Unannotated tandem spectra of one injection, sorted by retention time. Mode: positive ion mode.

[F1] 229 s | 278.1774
91.0241 (0.472), 105.0417 (0.536), 117.0431 (0.604), 129.0447 (0.227), 155.0630 (0.371), 178.0576 (0.320), 179.0646 (0.356), 191.0662 (1.000), 192.0717 (0.293), 203.0675 (0.378), 204.0747 (0.343), 205.0827 (0.541), 218.0917 (0.675), 233.1166 (0.582)

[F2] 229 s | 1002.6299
183.1304 (0.021), 211.1267 (0.028), 390.2315 (0.048), 489.3016 (0.067), 490.3102 (0.024), 572.3439 (0.040), 590.3559 (0.038), 671.4161 (0.048), 672.4126 (0.027), 689.4252 (0.036), 760.4642 (0.098), 761.4634 (0.050), 873.5471 (0.029), 1002.6291 (1.000)

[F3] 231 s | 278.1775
91.0240 (0.471), 105.0417 (0.508), 117.0432 (0.621), 155.0629 (0.358), 168.0439 (0.253), 178.0575 (0.301), 179.0645 (0.386), 191.0664 (1.000), 192.0721 (0.276), 203.0677 (0.396), 204.0750 (0.371), 205.0829 (0.477), 218.0921 (0.667), 233.1165 (0.584)

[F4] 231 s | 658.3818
70.0319 (0.151), 86.0659 (0.147), 120.0552 (0.161), 129.0778 (0.104), 183.1295 (0.210), 211.1267 (0.111), 217.1167 (0.191), 228.1536 (0.074), 229.1389 (1.000), 230.1411 (0.128), 245.1130 (0.145), 281.1384 (0.097), 283.1515 (0.307), 473.2740 (0.076)

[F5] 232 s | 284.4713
70.0319 (0.140), 98.0666 (0.146), 110.0439 (1.000), 111.0471 (0.118), 129.0790 (0.113), 156.0546 (0.493), 169.0769 (0.186), 185.0816 (0.109), 207.1054 (0.123), 211.1024 (0.583), 228.1276 (0.175), 235.1031 (0.383), 242.1054 (0.116), 282.1003 (0.139)

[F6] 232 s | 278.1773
91.0240 (0.493), 105.0417 (0.582), 117.0431 (0.589), 155.0632 (0.348), 168.0445 (0.629), 178.0572 (0.294), 179.0647 (0.317), 191.0661 (1.000), 192.0718 (0.282), 203.0666 (0.398), 204.0743 (0.379), 205.0822 (0.520), 218.0917 (0.571), 233.1169 (0.542)

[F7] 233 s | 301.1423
103.0262 (0.094), 105.0419 (0.164), 110.0429 (0.072), 111.0647 (0.122), 124.0362 (0.084), 137.0463 (0.093), 138.0537 (0.116), 146.0724 (0.123), 153.0791 (1.000), 154.0817 (0.100), 229.1533 (0.110), 255.1349 (0.071), 257.1486 (0.178), 301.1434 (0.263)

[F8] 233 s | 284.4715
70.0322 (0.171), 110.0437 (1.000), 120.0545 (0.271), 137.0450 (0.235), 156.0546 (0.498), 167.0397 (0.207), 169.0807 (0.143), 185.0498 (0.494), 211.1011 (0.434), 228.1296 (0.164), 235.1019 (0.341), 238.0799 (0.144), 253.1155 (0.151), 282.1005 (0.152)

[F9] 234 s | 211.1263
70.0317 (0.249), 83.0282 (0.197), 98.0298 (0.199), 110.0431 (0.406), 111.0281 (0.456), 111.0635 (0.182), 114.0647 (0.191), 124.0377 (0.579), 138.1048 (0.203), 139.0626 (1.000), 151.0648 (0.175), 153.0807 (0.241), 154.0515 (0.401), 211.1269 (0.363)

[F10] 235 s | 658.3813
70.0320 (0.181), 86.0662 (0.099), 120.0549 (0.155), 129.0766 (0.107), 136.0509 (0.088), 163.0168 (0.094), 183.1292 (0.178), 211.1266 (0.102), 217.1172 (0.203), 229.1385 (1.000), 230.1425 (0.096), 245.1115 (0.109), 281.1362 (0.123), 283.1526 (0.301)

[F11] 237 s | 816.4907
86.0658 (0.138), 136.0513 (1.000), 185.1090 (0.079), 235.0923 (0.111), 245.1716 (0.087), 338.1979 (0.455), 339.2008 (0.085), 348.1830 (0.079), 473.2720 (0.267), 501.2674 (0.737), 502.2701 (0.205), 572.3064 (0.571), 573.3094 (0.193), 685.3931 (0.075)

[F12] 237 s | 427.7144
86.0658 (0.778), 110.0430 (0.133), 316.1068 (0.159), 348.1670 (0.782), 348.6667 (0.356), 349.1687 (0.170), 370.6783 (0.116), 371.1711 (1.000), 371.6726 (0.376), 372.1785 (0.161), 380.1755 (0.259), 393.1725 (0.129), 411.1842 (0.164), 427.7137 (0.751)

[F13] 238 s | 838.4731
86.0658 (0.017), 136.0510 (0.030), 338.1978 (0.015), 380.1506 (0.013), 427.7138 (0.011), 501.2691 (0.030), 572.3083 (0.017), 612.3000 (0.027), 613.3063 (0.013), 679.3783 (0.025), 725.3866 (0.154), 726.3884 (0.052), 727.3943 (0.012), 838.4718 (1.000)

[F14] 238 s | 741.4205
183.1298 (0.034), 227.1019 (0.114), 231.1541 (0.043), 255.0986 (0.532), 256.1017 (0.091), 283.0952 (1.000), 284.0987 (0.183), 380.1528 (0.894), 381.1562 (0.236), 382.1578 (0.032), 465.2445 (0.087), 493.2403 (0.210), 494.2429 (0.074), 606.3265 (0.033)

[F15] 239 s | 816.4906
86.0657 (0.151), 136.0512 (1.000), 137.0544 (0.074), 185.1088 (0.072), 235.0921 (0.097), 245.1708 (0.085), 338.1981 (0.409), 339.2016 (0.079), 348.1828 (0.079), 473.2720 (0.224), 501.2677 (0.605), 502.2704 (0.169), 572.3063 (0.434), 573.3092 (0.146)

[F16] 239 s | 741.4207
183.1299 (0.040), 211.1266 (0.034), 227.1018 (0.108), 231.1538 (0.043), 255.0986 (0.514), 256.1016 (0.082), 283.0952 (1.000), 284.0987 (0.182), 380.1531 (0.847), 381.1564 (0.226), 382.1584 (0.034), 465.2449 (0.076), 493.2405 (0.186), 494.2433 (0.069)

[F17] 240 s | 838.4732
86.0653 (0.044), 120.0544 (0.028), 136.0526 (0.027), 183.1294 (0.040), 211.1276 (0.038), 229.1376 (0.043), 501.2655 (0.030), 612.3090 (0.029), 679.3871 (0.027), 725.3835 (0.146), 726.3881 (0.057), 835.4080 (0.096), 836.4182 (0.051), 838.4720 (1.000)

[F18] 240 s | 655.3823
70.0318 (0.235), 86.0660 (0.059), 156.0797 (0.060), 183.1297 (0.810), 184.1325 (0.097), 211.1264 (0.359), 212.1299 (0.062), 228.1540 (0.723), 229.1564 (0.111), 281.1372 (1.000), 282.1396 (0.174), 428.2112 (0.223), 429.2154 (0.070), 525.2673 (0.052)

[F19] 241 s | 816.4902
86.0656 (0.190), 136.0511 (1.000), 185.1086 (0.107), 229.1389 (0.103), 235.0918 (0.137), 245.1712 (0.121), 310.2013 (0.103), 338.1978 (0.570), 348.1815 (0.093), 473.2719 (0.375), 501.2669 (0.759), 502.2693 (0.249), 572.3049 (0.513), 573.3104 (0.171)

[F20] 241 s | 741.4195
86.0662 (0.124), 120.0551 (0.157), 183.1284 (0.154), 227.1007 (0.126), 229.1384 (0.245), 255.0988 (0.601), 256.1009 (0.107), 281.1369 (0.134), 283.0956 (1.000), 284.0987 (0.187), 380.1516 (0.946), 381.1536 (0.281), 465.2421 (0.105), 493.2398 (0.173)

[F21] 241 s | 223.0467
73.0141 (0.056), 84.0505 (0.056), 110.0438 (0.093), 151.0018 (0.063), 169.0126 (0.105), 190.9813 (0.627), 191.9818 (0.102), 196.9556 (0.078), 207.0135 (0.754), 208.0144 (0.081), 208.9952 (1.000), 209.9924 (0.181), 210.9931 (0.086), 214.9691 (0.102)

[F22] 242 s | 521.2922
110.0436 (0.034), 195.0678 (0.039), 208.0788 (0.030), 224.0732 (0.044), 225.1064 (0.035), 277.1025 (0.031), 295.1149 (0.557), 296.1188 (0.082), 338.1947 (0.036), 362.1972 (0.108), 408.2038 (1.000), 409.2074 (0.231), 410.2101 (0.030), 521.2916 (0.773)

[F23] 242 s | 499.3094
86.0657 (1.000), 110.0444 (0.136), 120.0543 (0.115), 129.0764 (0.093), 132.0766 (0.084), 156.0581 (0.073), 156.0785 (0.384), 157.1118 (0.249), 195.0689 (0.174), 209.1095 (0.072), 227.1232 (0.075), 245.1689 (0.268), 255.1195 (0.306), 497.2368 (0.082)

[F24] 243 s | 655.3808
70.0315 (0.237), 86.0648 (0.164), 110.0439 (0.118), 120.0551 (0.170), 136.0490 (0.102), 183.1300 (0.615), 211.1249 (0.332), 228.1542 (0.372), 229.1386 (0.370), 245.1139 (0.097), 281.1367 (1.000), 282.1386 (0.218), 428.2130 (0.213), 652.3639 (0.146)

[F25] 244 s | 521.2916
70.0332 (0.052), 86.0660 (0.110), 120.0552 (0.081), 129.0755 (0.069), 195.0690 (0.094), 207.0945 (0.073), 225.1060 (0.048), 295.1143 (0.684), 296.1195 (0.101), 362.1964 (0.112), 408.2045 (1.000), 409.2067 (0.194), 410.2102 (0.040), 521.2911 (0.714)

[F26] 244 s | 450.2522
86.0657 (0.099), 110.0432 (0.150), 120.0545 (0.126), 129.0771 (0.095), 160.0543 (0.098), 179.0973 (0.173), 195.0683 (0.148), 207.0956 (0.313), 224.0736 (0.170), 337.0135 (0.244), 337.1636 (1.000), 338.1674 (0.172), 393.0786 (0.110), 450.2525 (0.690)

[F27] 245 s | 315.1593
83.0295 (0.028), 103.0261 (0.043), 105.0420 (0.047), 107.0208 (0.025), 137.0459 (0.072), 138.0542 (0.271), 139.0587 (0.031), 151.0630 (0.039), 152.0717 (0.045), 166.0871 (0.039), 167.0965 (1.000), 168.0999 (0.110), 271.1666 (0.063), 315.1599 (0.056)

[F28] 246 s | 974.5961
86.0650 (0.010), 136.0533 (0.009), 226.1073 (0.008), 229.1393 (0.012), 437.2712 (0.009), 521.3122 (0.014), 620.3825 (0.009), 709.4341 (0.010), 815.5134 (0.008), 861.5082 (0.031), 862.5097 (0.012), 971.5532 (0.011), 972.5096 (0.010), 974.5950 (1.000)

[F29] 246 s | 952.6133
225.1071 (0.543), 310.2017 (0.218), 338.1983 (0.970), 437.2706 (0.799), 520.3105 (0.882), 521.3124 (0.292), 538.3201 (0.451), 619.3804 (1.000), 620.3835 (0.377), 637.3932 (0.279), 708.4314 (0.736), 709.4332 (0.284), 949.5826 (0.750), 950.5844 (0.461)

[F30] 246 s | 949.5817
225.1074 (0.394), 310.2025 (0.205), 338.1986 (0.797), 393.2444 (0.278), 437.2697 (0.680), 438.2759 (0.151), 520.3104 (0.692), 538.3229 (0.372), 619.3814 (1.000), 620.3851 (0.267), 637.3924 (0.276), 708.4287 (0.589), 709.4372 (0.191), 949.5797 (0.713)

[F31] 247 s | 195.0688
69.0108 (0.017), 70.0320 (0.016), 83.0291 (0.080), 98.0311 (0.013), 108.0275 (0.011), 109.0123 (0.044), 110.0434 (0.314), 111.0278 (0.019), 123.0168 (0.181), 124.0861 (0.012), 138.0418 (1.000), 139.0441 (0.056), 154.0506 (0.018), 195.0686 (0.275)

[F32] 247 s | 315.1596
84.0496 (0.089), 103.0251 (0.061), 105.0414 (0.088), 110.0419 (0.082), 120.0546 (0.104), 129.0771 (0.081), 137.0464 (0.081), 138.0542 (0.285), 139.0585 (0.065), 151.0637 (0.090), 167.0965 (1.000), 168.1001 (0.114), 271.1690 (0.093), 315.1595 (0.068)

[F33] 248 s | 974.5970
86.0654 (0.050), 120.0538 (0.057), 229.1389 (0.109), 251.1225 (0.078), 527.2864 (0.053), 546.3311 (0.031), 645.4029 (0.045), 663.4092 (0.039), 678.3475 (0.042), 734.4454 (0.077), 861.5237 (0.042), 971.4761 (0.033), 972.5116 (0.054), 974.5954 (1.000)

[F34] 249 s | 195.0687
69.0114 (0.017), 70.0320 (0.012), 83.0288 (0.078), 109.0116 (0.037), 110.0438 (0.282), 111.0280 (0.013), 123.0166 (0.160), 138.0418 (1.000), 139.0445 (0.038), 154.0525 (0.012), 195.0686 (0.271)

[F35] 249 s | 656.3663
70.0317 (0.156), 129.0754 (0.012), 156.0798 (0.046), 183.1296 (0.043), 217.1146 (0.023), 229.1385 (1.000), 230.1415 (0.143), 231.1457 (0.016), 245.1132 (0.014), 253.1404 (0.025), 281.1369 (0.436), 282.1396 (0.081), 376.2167 (0.012), 428.2115 (0.034)

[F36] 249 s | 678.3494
86.0653 (0.030), 120.0536 (0.030), 229.1371 (0.037), 245.0990 (0.022), 382.1656 (0.107), 422.1984 (0.073), 468.2043 (0.059), 495.2529 (0.111), 496.2588 (0.026), 564.2819 (0.028), 565.2614 (0.489), 566.2668 (0.136), 567.2708 (0.037), 678.3475 (1.000)

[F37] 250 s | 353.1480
70.0315 (0.117), 81.0014 (0.097), 84.0501 (0.060), 86.0661 (0.170), 105.0413 (0.079), 110.0437 (0.304), 119.0583 (0.067), 120.0550 (0.148), 123.0895 (0.080), 129.0787 (0.085), 198.1295 (0.076), 249.0969 (0.063), 278.1971 (0.087), 353.1476 (1.000)

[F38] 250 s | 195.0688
69.0109 (0.014), 70.0311 (0.011), 81.0121 (0.011), 83.0290 (0.089), 98.0308 (0.015), 109.0120 (0.038), 110.0434 (0.269), 111.0280 (0.017), 123.0168 (0.151), 124.0197 (0.011), 138.0418 (1.000), 139.0449 (0.046), 154.0502 (0.016), 195.0684 (0.261)

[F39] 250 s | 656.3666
70.0321 (0.156), 86.0646 (0.039), 110.0441 (0.029), 120.0542 (0.050), 183.1297 (0.045), 184.0873 (0.091), 195.0684 (0.033), 217.1142 (0.026), 229.1385 (1.000), 230.1420 (0.109), 253.1406 (0.031), 281.1369 (0.405), 282.1401 (0.079), 428.2102 (0.023)

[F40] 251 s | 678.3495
86.0660 (0.070), 120.0547 (0.114), 195.0689 (0.069), 229.1382 (0.290), 245.1101 (0.082), 382.1673 (0.100), 422.2004 (0.080), 468.2096 (0.054), 495.2564 (0.140), 565.2623 (0.527), 566.2677 (0.158), 675.3652 (0.055), 676.3704 (0.059), 678.3483 (1.000)

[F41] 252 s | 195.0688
69.0110 (0.017), 70.0324 (0.012), 81.0132 (0.012), 83.0293 (0.085), 98.0311 (0.020), 109.0124 (0.032), 110.0435 (0.311), 111.0274 (0.014), 123.0169 (0.181), 124.0191 (0.016), 138.0419 (1.000), 139.0455 (0.042), 154.0508 (0.024), 195.0687 (0.262)

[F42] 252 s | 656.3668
70.0318 (0.109), 86.0656 (0.062), 110.0437 (0.081), 120.0548 (0.032), 129.0779 (0.031), 156.0810 (0.036), 163.0157 (0.037), 183.1294 (0.066), 195.0668 (0.034), 229.1387 (1.000), 230.1409 (0.139), 281.1371 (0.328), 282.1385 (0.087), 653.2965 (0.036)

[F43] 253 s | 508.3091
86.0653 (0.280), 110.0431 (0.320), 120.0546 (0.278), 129.0771 (0.239), 136.0520 (0.204), 150.0684 (0.775), 178.0662 (0.304), 180.1287 (0.214), 195.0692 (0.398), 236.1222 (0.817), 264.1192 (0.197), 349.2149 (1.000), 350.2151 (0.202), 508.3071 (0.307)

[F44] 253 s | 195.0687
69.0111 (0.019), 83.0291 (0.060), 98.0314 (0.010), 109.0117 (0.045), 110.0437 (0.285), 111.0282 (0.013), 123.0168 (0.164), 138.0417 (1.000), 139.0445 (0.047), 154.0509 (0.013), 195.0683 (0.227)

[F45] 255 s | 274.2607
70.0316 (0.116), 98.9462 (0.129), 105.0401 (0.125), 106.0587 (0.124), 110.0433 (0.081), 117.0426 (0.154), 120.0563 (0.081), 141.0467 (0.090), 205.0804 (0.089), 213.0838 (0.079), 218.0909 (0.084), 235.1519 (0.092), 256.2487 (0.243), 274.2602 (1.000)

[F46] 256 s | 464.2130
86.0657 (0.095), 110.0443 (0.121), 120.0542 (0.125), 129.0755 (0.078), 136.0523 (0.118), 165.0343 (0.063), 187.0674 (1.000), 188.0721 (0.075), 193.1150 (0.195), 221.1096 (0.085), 246.1346 (0.089), 255.1343 (0.152), 351.1776 (0.123), 464.2114 (0.198)

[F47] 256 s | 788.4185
120.0534 (0.057), 129.0763 (0.049), 173.0735 (0.054), 183.1294 (0.062), 195.0672 (0.036), 229.1363 (0.054), 279.1540 (0.041), 280.1587 (0.038), 505.3404 (0.039), 717.3788 (0.166), 718.3902 (0.076), 785.4199 (0.053), 786.4375 (0.053), 788.4211 (1.000)

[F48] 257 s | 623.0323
289.9322 (0.090), 331.9448 (0.145), 351.9521 (0.104), 393.9643 (0.269), 413.9714 (0.164), 415.9661 (0.159), 455.9827 (0.215), 457.9784 (0.078), 475.9899 (0.247), 477.9862 (0.404), 540.0038 (1.000), 541.0084 (0.095), 558.0154 (0.347), 623.0312 (0.781)

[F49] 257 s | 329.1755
91.0256 (0.070), 97.0467 (0.064), 103.0251 (0.098), 110.0424 (0.119), 120.0542 (0.088), 127.0129 (0.107), 136.0890 (0.058), 152.0732 (0.284), 174.1065 (0.058), 179.0973 (0.078), 181.1129 (1.000), 182.1150 (0.195), 285.1864 (0.067), 329.1716 (0.088)

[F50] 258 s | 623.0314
289.9304 (0.100), 331.9442 (0.144), 351.9516 (0.101), 393.9633 (0.291), 413.9700 (0.144), 415.9665 (0.139), 455.9827 (0.204), 457.9784 (0.066), 475.9889 (0.213), 477.9854 (0.400), 540.0043 (1.000), 541.0050 (0.101), 558.0150 (0.305), 623.0313 (0.799)

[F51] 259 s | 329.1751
103.0261 (0.107), 110.0432 (0.342), 120.0539 (0.137), 127.0144 (0.097), 129.0764 (0.100), 136.0864 (0.099), 137.0455 (0.096), 151.0607 (0.093), 152.0721 (0.242), 179.0978 (0.091), 181.1137 (1.000), 182.1163 (0.091), 219.0974 (0.108), 281.1263 (0.125)

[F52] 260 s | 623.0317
289.9328 (0.070), 331.9438 (0.161), 351.9519 (0.103), 393.9635 (0.248), 413.9709 (0.165), 415.9674 (0.136), 455.9830 (0.188), 457.9786 (0.057), 475.9892 (0.221), 477.9846 (0.394), 540.0041 (1.000), 541.0077 (0.088), 558.0142 (0.294), 623.0314 (0.791)

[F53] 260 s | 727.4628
72.0478 (0.160), 157.1113 (0.113), 185.1092 (0.111), 295.1539 (0.301), 313.1646 (0.549), 314.1691 (0.092), 366.2308 (0.076), 384.2417 (0.141), 394.2266 (0.750), 395.2292 (0.184), 412.2378 (1.000), 413.2408 (0.271), 483.2767 (0.718), 484.2799 (0.225)

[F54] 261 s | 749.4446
437.2670 (0.012), 523.2723 (0.049), 524.2740 (0.010), 590.3517 (0.033), 591.3497 (0.012), 592.3345 (0.013), 618.3474 (0.017), 636.3584 (0.209), 637.3596 (0.074), 638.3669 (0.017), 705.4172 (0.018), 706.4156 (0.011), 731.4359 (0.014), 749.4438 (1.000)

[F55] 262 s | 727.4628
72.0480 (0.204), 157.1122 (0.120), 185.1091 (0.110), 295.1533 (0.375), 313.1652 (0.597), 314.1680 (0.097), 366.2324 (0.082), 384.2417 (0.156), 394.2268 (0.838), 395.2307 (0.184), 412.2375 (1.000), 413.2416 (0.276), 483.2772 (0.652), 484.2796 (0.209)

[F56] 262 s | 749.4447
398.2371 (0.010), 523.2711 (0.046), 524.2741 (0.012), 590.3514 (0.033), 591.3535 (0.011), 592.3343 (0.018), 618.3470 (0.018), 636.3580 (0.224), 637.3622 (0.072), 638.3658 (0.016), 705.4194 (0.019), 706.4166 (0.012), 731.4330 (0.013), 749.4448 (1.000)

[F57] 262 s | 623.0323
289.9301 (0.086), 331.9438 (0.119), 351.9511 (0.086), 393.9630 (0.236), 413.9703 (0.155), 415.9676 (0.147), 455.9824 (0.195), 457.9791 (0.076), 475.9902 (0.218), 477.9853 (0.380), 540.0035 (1.000), 541.0062 (0.088), 558.0149 (0.319), 623.0320 (0.849)

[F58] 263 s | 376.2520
125.0454 (0.043), 126.0288 (0.036), 208.1270 (0.084), 209.1109 (0.277), 210.1138 (0.039), 218.1120 (0.114), 275.1623 (0.160), 292.1900 (0.345), 293.1756 (0.189), 294.1784 (0.042), 302.1748 (0.404), 303.1787 (0.085), 358.2405 (0.038), 376.2515 (1.000)

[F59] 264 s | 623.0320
289.9312 (0.072), 331.9443 (0.122), 351.9515 (0.090), 393.9642 (0.231), 413.9716 (0.147), 415.9674 (0.141), 455.9825 (0.197), 457.9804 (0.070), 475.9889 (0.222), 477.9854 (0.342), 540.0038 (1.000), 541.0071 (0.100), 558.0159 (0.338), 623.0322 (0.836)

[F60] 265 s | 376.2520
125.0455 (0.042), 126.0290 (0.037), 208.1268 (0.078), 209.1109 (0.281), 210.1136 (0.039), 218.1118 (0.121), 275.1627 (0.175), 276.1652 (0.042), 292.1900 (0.342), 293.1764 (0.195), 294.1795 (0.044), 302.1750 (0.410), 303.1773 (0.109), 376.2519 (1.000)

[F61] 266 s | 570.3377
86.0663 (0.031), 129.0775 (0.024), 195.0689 (0.192), 196.0718 (0.025), 292.1912 (0.038), 293.1761 (0.031), 302.1747 (0.064), 376.2511 (1.000), 377.2554 (0.273), 378.2559 (0.029), 394.2643 (0.110), 395.2661 (0.034), 398.2349 (0.025), 478.2849 (0.021)

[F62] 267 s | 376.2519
110.0440 (0.061), 125.0452 (0.073), 208.1272 (0.105), 209.1115 (0.318), 210.1108 (0.053), 218.1124 (0.154), 219.0977 (0.053), 275.1634 (0.190), 276.1655 (0.061), 292.1899 (0.440), 293.1755 (0.244), 302.1749 (0.503), 303.1754 (0.097), 376.2508 (1.000)

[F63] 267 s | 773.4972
120.0550 (0.127), 129.0744 (0.113), 183.1324 (0.181), 195.0693 (0.096), 211.1240 (0.116), 229.1395 (0.102), 327.2185 (0.106), 398.2331 (1.000), 399.2371 (0.256), 414.1967 (0.126), 455.3131 (0.093), 727.3854 (0.107), 771.4084 (0.140), 771.4573 (0.131)

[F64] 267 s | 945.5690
211.1267 (0.019), 239.1228 (0.013), 310.2016 (0.016), 352.2159 (0.019), 393.2393 (0.055), 451.2890 (0.013), 492.2965 (0.014), 534.3289 (0.019), 591.3584 (0.013), 633.3923 (0.013), 832.4840 (0.051), 833.4855 (0.024), 901.5506 (0.013), 945.5685 (1.000)

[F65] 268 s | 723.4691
86.0658 (0.421), 173.0716 (0.406), 286.1644 (0.068), 297.2063 (0.169), 313.1629 (0.049), 325.2018 (1.000), 326.2055 (0.227), 394.2302 (0.057), 410.2956 (0.044), 412.2368 (0.059), 438.2906 (0.541), 439.2942 (0.174), 483.2753 (0.037), 551.3777 (0.066)

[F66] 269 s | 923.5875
196.0768 (0.211), 281.1738 (0.168), 309.1704 (0.772), 380.2469 (0.116), 408.2432 (0.517), 491.2834 (1.000), 492.2872 (0.202), 509.2934 (0.374), 510.2960 (0.160), 590.3546 (0.839), 591.3589 (0.309), 608.3643 (0.349), 679.4028 (0.532), 680.4063 (0.178)

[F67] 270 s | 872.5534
86.0657 (0.120), 155.0596 (0.055), 186.1285 (0.031), 214.1272 (0.080), 320.1496 (0.370), 321.1529 (0.068), 327.2174 (1.000), 328.2211 (0.171), 433.2375 (0.061), 437.1897 (0.038), 440.3071 (0.628), 441.3104 (0.186), 553.3943 (0.122), 554.3978 (0.033)

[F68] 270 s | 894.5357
136.0536 (0.013), 327.2133 (0.018), 394.2241 (0.011), 437.1890 (0.053), 438.2000 (0.011), 440.3082 (0.011), 478.2769 (0.017), 547.3712 (0.012), 747.4641 (0.136), 748.4701 (0.041), 749.4722 (0.012), 891.4464 (0.013), 892.5143 (0.024), 894.5359 (1.000)

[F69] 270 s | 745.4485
86.0657 (0.027), 119.0585 (0.028), 120.0572 (0.041), 173.0713 (0.022), 195.0685 (0.060), 235.1304 (0.035), 337.2258 (0.058), 348.2214 (0.031), 415.2087 (0.038), 437.1893 (1.000), 438.1918 (0.095), 636.3592 (0.046), 688.4275 (0.035), 745.4484 (0.803)

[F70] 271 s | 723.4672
86.0653 (0.475), 173.0719 (0.496), 295.1507 (0.170), 297.2073 (0.193), 313.1642 (0.161), 325.2026 (1.000), 326.2064 (0.291), 337.2245 (0.250), 394.2277 (0.296), 412.2380 (0.253), 437.1874 (0.781), 438.1896 (0.252), 438.2905 (0.696), 483.2796 (0.187)

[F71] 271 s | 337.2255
70.0317 (0.071), 84.0496 (0.091), 95.0210 (0.088), 98.9468 (0.158), 110.0434 (0.268), 129.0749 (0.084), 150.1049 (0.132), 190.1382 (0.068), 226.0885 (0.112), 252.9532 (0.067), 259.1084 (0.119), 309.2039 (0.129), 335.1664 (0.061), 337.2245 (1.000)

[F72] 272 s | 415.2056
91.0241 (0.055), 107.0581 (0.119), 110.0416 (0.019), 119.0591 (1.000), 120.0621 (0.171), 133.0404 (0.036), 135.0561 (0.139), 223.0843 (0.032), 241.0984 (0.065), 259.1081 (0.148), 260.1121 (0.020), 353.1902 (0.107), 371.2014 (0.136), 372.2037 (0.045)

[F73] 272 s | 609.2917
107.0566 (0.026), 110.0429 (0.016), 119.0592 (0.543), 120.0611 (0.053), 129.0290 (0.031), 135.0557 (0.224), 136.0596 (0.028), 138.0418 (0.068), 147.0421 (0.016), 195.0686 (1.000), 196.0724 (0.114), 348.2178 (0.056), 376.2177 (0.024), 437.1853 (0.016)

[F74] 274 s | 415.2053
107.0578 (0.108), 110.0419 (0.059), 115.0594 (0.047), 119.0586 (1.000), 120.0621 (0.142), 135.0549 (0.133), 259.0681 (0.071), 259.1080 (0.197), 277.0851 (0.059), 335.1792 (0.068), 353.1901 (0.383), 354.1930 (0.049), 371.2014 (0.437), 372.2089 (0.050)

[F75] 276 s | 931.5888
295.1877 (0.009), 320.1483 (0.012), 377.1726 (0.008), 478.2999 (0.008), 577.3777 (0.012), 666.4346 (0.011), 772.4961 (0.013), 800.5046 (0.010), 818.5031 (0.041), 819.5070 (0.024), 887.5621 (0.012), 928.5599 (0.013), 929.5658 (0.015), 931.5897 (1.000)

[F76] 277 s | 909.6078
154.1006 (0.138), 182.0972 (0.603), 295.1899 (1.000), 296.1927 (0.140), 394.2629 (0.620), 395.2675 (0.138), 477.3033 (0.849), 478.3054 (0.210), 495.3135 (0.460), 576.3749 (0.979), 577.3762 (0.296), 594.3851 (0.240), 665.4230 (0.652), 666.4269 (0.208)

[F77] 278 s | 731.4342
407.2185 (0.012), 434.2258 (0.010), 437.2653 (0.027), 459.2545 (0.017), 505.2625 (0.087), 506.2661 (0.012), 520.3082 (0.020), 572.3405 (0.043), 573.3432 (0.021), 600.3347 (0.012), 618.3465 (0.287), 619.3505 (0.104), 620.3469 (0.021), 731.4329 (1.000)

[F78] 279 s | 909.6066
182.0977 (0.748), 295.1895 (0.984), 296.1932 (0.163), 366.2672 (0.157), 394.2628 (0.706), 395.2662 (0.153), 477.3023 (1.000), 478.3055 (0.269), 495.3138 (0.509), 576.3746 (0.999), 577.3776 (0.311), 594.3846 (0.324), 665.4242 (0.697), 666.4249 (0.252)

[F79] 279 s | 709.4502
72.0477 (0.184), 86.0652 (0.056), 157.1127 (0.122), 183.0922 (0.097), 184.1148 (0.063), 245.1713 (0.063), 254.1375 (0.058), 295.1538 (0.788), 296.1544 (0.174), 366.2324 (0.065), 394.2259 (1.000), 395.2315 (0.297), 465.2661 (0.397), 466.2676 (0.154)

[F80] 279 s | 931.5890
86.0655 (0.050), 155.0589 (0.042), 223.0920 (0.030), 297.2056 (0.021), 302.1380 (0.031), 325.2024 (0.130), 326.2050 (0.047), 377.1739 (0.169), 378.1775 (0.070), 438.2906 (0.099), 439.2940 (0.056), 818.5031 (0.054), 819.5071 (0.020), 931.5883 (1.000)

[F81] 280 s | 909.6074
182.0974 (0.756), 295.1905 (1.000), 296.1931 (0.148), 366.2665 (0.131), 394.2643 (0.653), 395.2652 (0.155), 477.3039 (0.957), 478.3049 (0.223), 495.3125 (0.439), 576.3736 (0.999), 577.3774 (0.303), 594.3853 (0.328), 665.4225 (0.600), 666.4274 (0.247)

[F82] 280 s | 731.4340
324.1781 (0.026), 418.2213 (0.021), 437.2639 (0.028), 483.2446 (0.020), 488.2816 (0.023), 505.2566 (0.072), 520.3055 (0.023), 572.3442 (0.044), 573.3398 (0.033), 618.3497 (0.257), 619.3467 (0.086), 620.3590 (0.032), 729.4668 (0.021), 731.4335 (1.000)

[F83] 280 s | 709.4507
72.0465 (0.273), 86.0651 (0.199), 143.0928 (0.111), 157.1106 (0.121), 171.0937 (0.115), 183.0917 (0.112), 185.1083 (0.154), 195.0709 (0.175), 295.1526 (0.872), 366.2271 (0.131), 394.2285 (1.000), 395.2263 (0.158), 465.2663 (0.417), 466.2693 (0.159)

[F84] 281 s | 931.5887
86.0659 (0.047), 155.0593 (0.044), 223.0904 (0.051), 325.2015 (0.149), 326.2045 (0.041), 377.1753 (0.189), 378.1767 (0.061), 438.2912 (0.098), 439.2935 (0.052), 818.5044 (0.069), 819.5017 (0.034), 927.5621 (0.044), 928.5595 (0.053), 931.5884 (1.000)

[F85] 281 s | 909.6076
182.0979 (0.756), 295.1905 (0.985), 366.2668 (0.152), 394.2635 (0.816), 395.2670 (0.135), 477.3043 (0.950), 478.3068 (0.262), 495.3144 (0.522), 496.3156 (0.151), 576.3738 (1.000), 577.3771 (0.369), 594.3868 (0.333), 665.4207 (0.659), 666.4267 (0.317)

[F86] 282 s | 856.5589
86.0657 (0.129), 155.0593 (0.047), 198.1298 (0.119), 199.1609 (0.039), 227.1595 (0.062), 311.2221 (1.000), 312.2252 (0.146), 320.1496 (0.353), 321.1520 (0.067), 424.3106 (0.633), 425.3118 (0.162), 433.2360 (0.052), 537.3977 (0.148), 538.3970 (0.054)

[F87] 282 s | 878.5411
195.0683 (0.013), 197.1078 (0.008), 244.1231 (0.009), 245.1690 (0.008), 320.1517 (0.015), 353.1914 (0.007), 425.3174 (0.017), 729.4815 (0.008), 731.4686 (0.111), 732.4703 (0.048), 733.4785 (0.023), 876.4768 (0.019), 876.5193 (0.022), 878.5402 (1.000)

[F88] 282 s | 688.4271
86.0657 (0.111), 110.0435 (0.041), 120.0544 (0.042), 195.0675 (0.056), 348.2211 (0.040), 477.3048 (0.043), 478.2846 (0.051), 479.2840 (0.047), 482.2373 (0.039), 545.3660 (0.085), 591.3730 (0.236), 592.3733 (0.076), 685.3889 (0.051), 688.4260 (1.000)

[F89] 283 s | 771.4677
70.0318 (0.066), 86.0655 (0.205), 127.0611 (0.035), 155.0586 (0.266), 166.0645 (0.040), 223.0912 (0.083), 224.0930 (0.019), 320.1495 (1.000), 321.1523 (0.204), 322.1547 (0.036), 339.2173 (0.181), 340.2244 (0.038), 433.2397 (0.028), 452.3052 (0.031)

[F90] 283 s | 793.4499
155.0609 (0.011), 244.1160 (0.010), 320.1498 (0.018), 337.2636 (0.040), 338.2649 (0.011), 342.1336 (0.016), 437.1902 (0.012), 446.2893 (0.012), 568.3082 (0.015), 646.3779 (0.317), 647.3829 (0.090), 648.3875 (0.030), 791.4672 (0.024), 793.4498 (1.000)

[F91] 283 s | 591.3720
195.0688 (0.042), 252.1087 (0.051), 267.1544 (0.036), 319.1881 (0.029), 347.1865 (0.025), 365.1961 (0.324), 366.2002 (0.059), 380.2424 (0.043), 432.2741 (0.072), 460.2701 (0.038), 478.2849 (0.859), 479.2890 (0.221), 480.2897 (0.039), 591.3710 (1.000)

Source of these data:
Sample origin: Paenibacillus
Instrument: impact HD
This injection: time: 48 h; material: bacterial culture extract; treatment: coffee extract; medium: Nutrient Broth
Title: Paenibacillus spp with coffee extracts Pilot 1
